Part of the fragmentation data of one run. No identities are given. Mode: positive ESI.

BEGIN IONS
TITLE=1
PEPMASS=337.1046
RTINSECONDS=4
294.9162 999
312.9276 711
276.9068 339
337.1053 251
308.9047 250
317.9323 179
295.9149 140
299.9012 134
313.9251 106
272.8877 105
290.9018 99
296.9157 80
320.9015 73
258.9006 62
END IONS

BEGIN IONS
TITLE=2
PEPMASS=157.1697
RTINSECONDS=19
142.9843 999
133.9801 429
152.9515 150
124.9742 145
136.9338 141
97.0088 124
125.0030 117
106.9920 113
154.9422 108
74.9326 98
103.9951 86
110.0727 86
118.9207 81
116.9748 70
END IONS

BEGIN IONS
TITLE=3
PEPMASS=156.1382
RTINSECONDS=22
142.9844 999
133.9800 604
125.0019 303
97.0082 295
103.9967 224
106.9919 191
78.9969 139
124.9745 133
115.9696 130
152.9527 122
143.9863 65
134.9960 64
116.9769 62
136.9315 53
END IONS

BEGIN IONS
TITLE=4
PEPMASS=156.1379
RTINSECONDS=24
142.9845 999
133.9806 709
97.0079 297
125.0012 159
115.9692 147
78.9973 143
152.9514 130
103.9963 124
134.9430 113
143.9842 101
124.9750 99
106.9883 97
58.0669 91
138.9618 83
END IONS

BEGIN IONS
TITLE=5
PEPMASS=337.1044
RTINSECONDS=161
294.9178 999
312.9284 704
276.9071 233
295.9170 172
308.9063 159
296.9173 139
337.1032 137
313.9273 126
290.8943 112
299.9015 106
331.2117 104
269.9178 97
317.9333 82
314.9232 76
END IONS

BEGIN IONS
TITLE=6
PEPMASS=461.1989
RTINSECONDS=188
461.1971 999
459.1822 404
446.8667 93
368.8849 71
428.8535 70
350.8777 42
359.8790 40
419.8373 36
END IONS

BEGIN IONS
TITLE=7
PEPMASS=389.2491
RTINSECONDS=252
389.2512 999
336.9149 256
318.9023 135
364.9085 108
382.9179 95
368.8728 86
370.8819 80
320.8837 80
346.8875 72
145.0481 71
387.2334 71
359.8747 69
360.8711 63
354.9235 59
END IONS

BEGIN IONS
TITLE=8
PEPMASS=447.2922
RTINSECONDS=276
447.2932 999
262.9186 150
133.0662 72
428.8496 72
445.2760 72
368.8827 69
202.1060 65
410.8372 56
149.0594 51
END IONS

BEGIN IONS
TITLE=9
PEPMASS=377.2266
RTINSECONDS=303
377.2227 999
308.9045 221
375.2068 124
290.8976 72
318.8847 62
354.8823 55
END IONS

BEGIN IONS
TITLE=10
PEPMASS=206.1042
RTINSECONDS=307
174.9841 999
84.9599 296
156.9743 243
184.9695 146
138.9637 97
200.9454 93
102.9718 70
91.0570 51
120.9544 51
140.9799 50
END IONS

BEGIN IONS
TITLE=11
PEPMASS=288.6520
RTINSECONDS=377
184.0728 999
104.1076 518
136.9305 509
154.9421 490
172.9530 460
125.0000 356
190.9622 307
216.9756 275
198.9669 229
240.0977 210
112.9915 188
228.9778 185
86.0975 169
210.9690 154
END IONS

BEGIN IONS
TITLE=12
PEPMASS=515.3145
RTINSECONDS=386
459.2478 999
104.1070 648
313.2738 275
146.9814 174
460.2515 162
478.3294 153
515.3135 89
86.0972 87
184.0724 70
479.3314 49
485.7778 47
314.2769 42
216.9785 35
478.2576 35
END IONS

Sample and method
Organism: Mus musculus
MS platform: impact
Preparation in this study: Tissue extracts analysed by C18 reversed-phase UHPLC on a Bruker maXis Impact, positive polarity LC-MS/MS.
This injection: material: uterus; treatment: Candida colonization; method: C18 RP-UHPLC positive maXis Impact
Accession: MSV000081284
